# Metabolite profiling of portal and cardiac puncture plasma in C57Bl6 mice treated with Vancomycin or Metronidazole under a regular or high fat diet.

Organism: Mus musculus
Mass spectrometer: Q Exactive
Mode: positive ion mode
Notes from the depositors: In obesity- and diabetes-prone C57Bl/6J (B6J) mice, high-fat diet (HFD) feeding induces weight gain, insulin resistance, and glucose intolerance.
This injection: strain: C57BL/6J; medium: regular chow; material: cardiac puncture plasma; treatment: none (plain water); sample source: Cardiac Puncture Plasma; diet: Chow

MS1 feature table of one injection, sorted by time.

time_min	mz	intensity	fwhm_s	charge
6.34	100.111	2.0e5	5	-
6.34	195.122	1.1e6	16	1
6.34	239.147	4.0e5	17	-
6.34	388.130	2.4e5	2	-
6.34	146.153	2.3e5	2	-
6.34	240.067	2.0e5	2	-
6.34	257.093	6.7e5	3	-
6.34	132.101	4.8e5	3	-
6.34	184.985	3.0e5	5	-
6.34	457.310	2.8e5	3	-
6.35	173.164	8.4e5	3	-
6.35	141.958	7.4e5	16	-
6.35	159.968	2.3e5	5	-
6.35	166.085	2.0e5	2	-
6.35	327.065	1.7e6	4	1
6.35	143.081	3.5e5	3	-
6.35	141.065	2.9e5	2	-
6.35	90.976	2.3e5	2	-
6.36	438.295	5.3e5	3	1
6.36	142.158	2.1e5	3	-
6.36	220.107	3.4e5	4	-
6.37	476.303	1.2e6	4	1
6.37	423.268	1.1e6	3	1
6.37	349.119	5.1e5	3	1
6.37	171.185	2.0e5	2	-
6.38	548.271	3.2e5	4	1
6.38	508.337	2.5e5	3	-
6.38	130.086	2.0e5	3	-
6.38	191.081	5.0e5	3	-
6.38	207.112	3.8e5	3	-
6.38	103.053	3.0e5	3	-
6.38	255.078	3.5e5	2	-
6.38	183.067	2.5e5	2	-
6.39	265.080	5.1e5	3	-
6.39	217.103	2.8e5	8	-
6.39	175.086	1.0e6	3	1
6.39	481.259	2.0e5	2	-
6.40	221.090	1.9e6	2	1
6.40	560.323	1.4e6	5	1
6.40	178.104	7.7e5	3	-
6.40	504.304	6.5e5	3	1
6.40	296.093	5.8e5	3	-
6.40	204.063	4.9e5	5	-
6.40	103.053	3.5e5	2	-
6.40	229.099	2.1e5	3	-
6.40	121.064	1.3e6	3	1
6.40	138.090	6.2e5	4	-
6.40	565.279	5.6e5	4	1
6.40	338.023	3.6e5	5	-
6.40	122.096	3.4e5	16	-
6.40	126.065	2.6e5	3	-
6.40	615.632	2.3e5	2	-
6.41	626.121	8.3e5	4	1
6.41	121.087	4.9e5	2	-
6.41	524.272	3.2e5	3	-
6.41	514.610	2.8e5	3	2
6.41	425.078	2.5e6	4	1
6.41	220.062	2.8e5	3	-
6.41	604.641	2.2e5	2	-
6.42	615.130	4.9e5	2	-
6.42	316.209	2.8e5	3	-
6.42	427.074	2.3e5	5	-
6.42	258.190	2.2e5	2	-
6.43	128.081	2.3e5	2	-
6.43	318.179	2.3e5	2	-
6.43	193.096	9.8e5	4	1
6.43	205.096	8.2e5	3	1
6.43	500.272	6.7e5	4	1
6.43	512.464	2.5e5	3	-
6.44	246.015	1.1e6	6	1
6.44	244.225	3.5e5	3	-
6.44	103.053	2.5e5	2	-
6.44	447.060	2.2e5	1	-
6.45	468.305	3.0e5	2	1
6.45	277.174	2.7e5	3	-
6.45	88.112	2.2e5	4	-
6.45	264.050	6.0e5	3	-
6.45	272.231	3.2e5	2	-
6.46	385.376	4.3e5	3	-
6.46	135.101	2.5e5	8	-
6.46	711.266	2.2e5	2	-
6.46	315.135	1.5e6	3	1
6.46	443.295	1.4e6	3	-
6.46	198.184	4.5e5	22	-
6.46	285.288	2.5e5	3	-
6.46	116.106	2.2e5	10	-
6.47	476.272	1.0e6	3	1
6.47	786.458	2.0e5	2	-
6.48	441.279	4.3e5	3	1
6.48	444.298	3.7e5	3	-
6.48	468.342	3.1e5	2	-
6.48	220.135	3.0e5	3	-
6.48	762.459	5.8e5	2	1
6.48	106.823	2.6e5	2	-
6.49	353.142	8.4e5	4	1
6.49	77.293	3.0e5	3	-
6.49	409.102	2.3e5	2	-
6.49	120.080	1.3e6	4	1
6.49	639.331	6.4e5	2	1
6.49	617.349	5.7e5	2	1
6.49	140.999	3.6e5	17	-
6.50	410.292	4.6e5	6	-
6.50	452.274	3.1e5	3	-
6.50	214.154	5.9e5	5	-
6.50	430.308	5.3e5	5	-
6.51	156.137	5.0e5	3	-
6.51	264.194	2.8e5	4	-
6.51	366.099	2.4e5	4	-
6.51	409.288	1.8e6	6	-
6.51	171.148	1.7e6	4	-
6.51	156.101	4.8e5	6	-
6.51	373.123	2.7e5	3	-
6.51	204.061	2.1e5	8	-
6.52	449.282	1.7e6	5	1
6.52	427.330	8.9e5	6	1
6.52	272.206	7.9e5	5	-
6.52	218.047	2.2e5	3	-
6.52	367.267	2.1e5	4	-
6.52	100.111	7.4e5	3	-
6.52	128.106	3.7e5	6	-
6.52	106.823	3.2e5	5	-
6.52	159.968	2.6e5	7	-
6.53	90.976	4.8e5	8	-
6.53	146.153	4.5e5	3	-
6.53	173.077	3.1e5	5	-
6.53	291.089	2.1e5	2	-
6.53	100.075	2.1e5	12	-
6.54	163.132	7.1e5	19	-
6.54	396.179	2.2e5	6	-
6.54	365.114	2.1e5	3	-
6.54	102.127	1.3e6	19	1
6.54	394.182	6.8e5	6	-
6.55	399.305	8.6e5	3	1
6.55	101.070	8.5e5	11	-
6.55	204.035	2.1e5	4	-
6.55	200.073	7.1e5	3	1
6.56	124.086	4.6e5	17	-
6.57	357.345	2.4e5	3	1
6.57	171.185	2.3e5	5	-
6.57	289.045	1.3e6	3	1
6.57	86.071	5.3e5	3	-
6.57	201.068	4.3e5	3	-
6.58	456.402	2.7e5	2	1
6.58	249.105	1.9e6	3	1
6.58	115.063	1.1e6	3	-
6.58	520.330	1.0e6	4	1
6.58	160.132	6.9e5	3	1
6.58	489.222	6.6e5	3	1
6.58	376.164	4.0e5	3	1
6.58	467.241	2.7e5	2	1
6.58	228.121	2.1e5	2	-
6.58	250.117	2.1e5	4	-
6.58	354.182	1.9e6	3	1
6.58	790.603	1.0e6	3	1
6.58	204.058	2.8e5	4	-
6.58	245.184	2.2e5	4	-
6.59	286.128	2.7e5	3	-
6.60	604.350	8.8e5	5	1
6.60	280.073	8.6e5	4	1
6.60	340.282	2.9e5	3	2
6.60	454.386	3.3e5	3	1
6.60	350.180	2.8e5	3	1
6.61	766.568	2.6e6	3	1
6.61	259.103	2.5e5	3	-
6.61	415.300	4.8e5	3	-
6.61	764.552	4.7e5	3	1
6.61	89.616	2.7e5	1	-
6.62	81.017	3.5e5	6	-
6.62	86.948	3.9e5	1	-
6.63	89.617	4.1e5	2	-
6.63	89.615	2.8e5	2	-
6.63	794.597	2.4e6	5	1
6.63	86.950	2.1e6	1	-
6.63	448.339	2.9e5	3	1
6.64	427.386	4.0e5	3	-
6.64	794.559	5.5e5	5	-
6.64	272.256	2.4e5	4	1
6.65	86.948	2.9e6	2	-
6.65	792.582	2.2e6	4	1
6.65	796.576	1.8e6	4	1
6.65	146.091	7.5e5	3	1
6.65	796.612	9.7e5	4	1
6.65	792.545	7.9e5	3	-
6.65	86.726	5.4e5	1	-
6.66	87.061	2.3e6	3	-
6.66	87.060	1.8e6	3	-
6.66	159.091	6.0e5	3	-
6.66	195.638	4.0e5	2	-
6.66	87.171	3.2e5	4	-
6.66	146.059	2.6e5	3	-
6.66	227.078	2.1e5	2	-
6.66	276.099	2.0e5	3	-
6.66	132.080	2.0e5	3	-
6.67	428.371	9.8e5	3	1
6.67	86.726	7.4e5	2	-
6.67	86.724	5.1e5	2	-
6.67	783.624	4.9e5	3	-
6.67	793.549	3.7e5	3	-
6.67	779.536	3.4e5	3	-
6.67	87.508	3.3e5	1	-
6.67	329.314	2.5e5	2	-
6.67	795.564	3.4e5	5	-
6.67	87.172	3.0e5	2	-
6.67	376.311	2.7e5	2	2
6.68	768.546	7.2e5	3	1
6.68	118.064	2.9e5	10	-
6.68	798.591	7.7e5	3	1
6.68	778.531	6.7e5	3	-
6.68	426.355	2.6e6	3	1
6.69	87.172	1.6e6	3	-
6.69	742.569	8.6e5	3	1
6.69	87.619	4.1e5	2	-
6.69	362.295	2.8e5	2	-
6.70	87.174	2.4e6	3	-
6.70	87.285	1.1e6	3	-
6.70	301.119	6.4e5	3	-
6.70	770.595	5.6e5	6	-
6.70	87.508	2.6e6	3	-
6.70	787.520	5.7e5	3	-
6.70	196.646	5.6e5	3	-
6.70	196.897	2.1e5	3	-
6.71	84.282	1.6e6	1	-
6.71	87.620	4.6e5	3	-
6.71	770.561	1.4e6	4	1
6.71	87.622	4.5e5	2	-
6.71	771.601	2.7e5	3	-
6.72	84.507	1.5e6	1	-
6.72	84.505	4.4e5	1	-
6.72	209.091	3.4e5	3	-
6.72	117.065	3.4e5	3	-
6.72	399.355	2.9e5	2	-
6.72	425.343	2.1e5	4	-
6.73	84.059	3.1e5	5	-
6.73	424.339	7.4e5	4	-
6.75	759.657	5.1e5	5	-
6.75	761.652	2.4e5	4	-
6.76	84.730	2.4e5	4	-
6.76	270.216	2.2e5	3	-
6.76	189.639	9.3e5	5	2
6.76	189.889	4.0e5	5	-
6.76	84.507	2.9e6	3	-
6.76	84.619	1.2e6	5	-
6.76	84.617	6.8e5	6	-
6.77	159.995	2.4e5	3	-
6.78	84.507	2.5e6	2	-
6.78	763.590	2.4e6	6	-
6.78	744.584	2.3e6	4	1
6.78	746.562	2.0e6	3	1
6.78	184.072	1.4e6	12	-
6.78	774.628	2.9e5	3	-
6.78	639.982	2.2e5	6	-
6.79	746.599	2.8e6	4	1
6.79	81.616	5.0e5	2	-
6.79	764.596	4.8e5	5	-
6.80	81.616	8.5e5	2	-
6.80	718.567	7.2e5	4	-
6.80	716.552	4.0e5	2	-
6.80	769.552	3.8e5	3	2
6.80	81.393	3.3e5	3	-
6.80	134.026	2.8e5	3	-
6.80	207.094	2.0e5	3	-
6.80	398.323	1.0e6	3	1
6.80	564.355	6.2e5	3	1
6.80	791.626	2.0e5	4	-
6.80	232.081	7.0e5	3	1
6.80	749.580	2.8e5	3	-
6.80	781.045	2.7e5	2	1
6.80	718.532	2.1e5	2	-
6.80	382.269	2.1e5	3	-
6.81	206.091	1.7e6	3	-
6.81	234.097	1.1e6	3	1
6.81	81.617	9.6e5	2	-
6.81	774.555	5.8e5	3	1
6.81	81.728	3.8e5	3	-
6.81	276.099	3.5e5	3	-
6.81	754.529	3.5e5	6	1
6.81	309.178	3.4e5	8	-
6.81	719.571	3.2e5	3	-
6.81	704.516	3.1e5	2	-
6.81	369.283	2.2e5	2	-
6.81	175.049	2.1e5	3	-
6.81	81.727	2.1e5	3	-
6.81	158.091	2.1e6	4	1
6.81	648.375	1.2e6	4	-
6.81	720.547	9.3e5	3	1
6.81	228.073	7.9e5	3	1
6.81	88.075	4.2e5	3	-
6.81	768.543	2.3e5	3	-
6.81	228.047	2.3e5	11	-
6.81	254.063	2.0e5	2	-
6.82	706.532	2.0e6	3	1
6.82	720.583	1.6e6	4	1
6.82	81.615	5.1e5	2	-
6.82	260.104	3.4e5	3	-
6.82	371.324	5.2e5	3	1
6.82	198.184	3.7e5	36	-
6.82	275.115	2.7e5	3	-
6.83	301.283	8.2e5	3	1
6.83	204.044	3.9e5	5	-
6.83	653.330	2.4e5	3	1
6.83	427.300	2.2e5	10	-
6.83	204.038	2.1e5	7	-
6.83	193.096	1.4e6	4	1
6.83	347.139	1.0e6	3	1
6.83	649.378	4.0e5	4	1
6.83	396.308	3.8e5	3	1
6.83	393.306	3.3e5	2	1
6.84	176.070	4.8e5	4	1
6.84	369.121	3.5e5	3	1
6.84	140.999	2.5e5	8	-
6.84	173.129	2.3e6	1	-
6.84	144.981	1.3e6	4	1
6.84	272.206	3.9e5	3	1
6.85	121.083	1.3e6	2	-
6.85	191.080	9.9e5	4	1
6.85	250.178	2.8e5	4	1
6.85	118.064	2.6e5	11	-
6.85	190.085	2.4e5	3	-
6.85	80.024	2.1e5	10	-
6.85	692.552	2.1e5	4	1
6.85	149.070	2.0e5	3	-
6.85	131.048	4.6e5	4	-
6.85	130.049	2.1e5	6	-
6.86	149.059	6.5e5	4	1
6.86	213.062	3.4e5	5	1
6.86	167.083	3.0e5	3	-
6.86	188.067	2.1e5	2	-
6.86	776.571	2.8e5	4	1
6.86	172.123	2.2e5	4	-
6.86	384.094	2.1e5	3	-
6.86	352.068	2.1e5	4	-
6.87	210.049	2.0e6	3	-
6.87	127.124	1.1e6	3	-
6.87	218.099	1.1e6	3	-
6.87	221.091	5.7e5	4	1
6.87	151.096	3.2e5	34	-
6.87	114.066	2.8e5	10	-
6.87	157.109	2.0e5	3	-
6.87	204.039	2.3e5	9	-
6.88	372.308	1.3e6	3	1
6.88	370.292	9.9e5	3	1
6.88	239.147	2.2e5	11	-
6.88	130.158	5.0e5	4	-
6.89	88.112	4.1e5	3	-
6.89	171.148	1.4e6	2	-
6.89	135.101	2.3e5	11	-
6.90	116.143	2.1e5	3	-
6.90	101.070	8.7e5	8	1
6.90	128.081	5.8e5	1	-
6.90	195.122	5.8e5	33	-
6.90	112.086	2.2e5	3	-
6.91	369.129	3.8e5	2	1
6.91	143.153	2.8e5	9	-
6.91	347.147	2.9e6	3	1
6.91	130.097	1.2e6	2	1
6.92	204.044	3.2e5	3	-
6.92	214.084	2.1e5	2	-
6.92	123.091	2.6e5	9	-
6.93	286.221	4.0e5	3	1
6.93	173.077	3.9e5	5	1
6.93	226.950	3.9e5	6	-
6.93	124.086	3.6e5	5	-
6.93	102.127	2.7e6	5	-
6.93	128.081	1.1e6	3	1
6.93	101.070	8.7e5	3	-
6.93	158.153	7.4e5	3	1
6.93	274.095	4.8e5	4	-
6.93	182.984	4.4e5	15	-
6.93	83.060	4.0e5	10	-
6.93	368.276	2.9e5	4	1
6.93	132.101	2.5e5	6	-
6.94	72.080	8.3e5	1	1
6.94	141.958	2.0e5	10	-
6.95	155.009	4.9e5	3	-
6.95	206.091	2.0e5	3	-
6.95	347.296	5.8e5	3	1
6.95	276.093	2.1e5	3	-
6.97	74.060	3.0e5	4	-
6.97	362.017	2.5e5	4	-
6.97	136.075	1.7e6	3	1
6.97	342.292	1.1e6	3	-
6.97	441.212	3.4e5	3	-
6.97	130.108	2.5e5	8	-
6.97	123.043	2.3e5	3	-
6.97	226.043	1.1e6	4	1
6.98	288.153	6.3e5	4	1
6.98	165.054	2.3e6	4	1
6.98	150.127	2.1e6	4	-
6.98	158.026	7.6e5	36	-
6.98	308.125	6.1e5	4	1
6.98	147.043	2.1e5	3	-
6.99	194.127	6.4e5	4	-
6.99	608.381	5.3e5	3	1
6.99	154.122	4.2e5	3	-
6.99	243.072	2.4e5	1	-
6.99	228.047	2.4e5	2	-
6.99	343.293	9.5e5	3	-
6.99	209.104	3.4e5	5	-
6.99	391.281	2.5e5	24	-
6.99	613.334	2.3e5	3	-
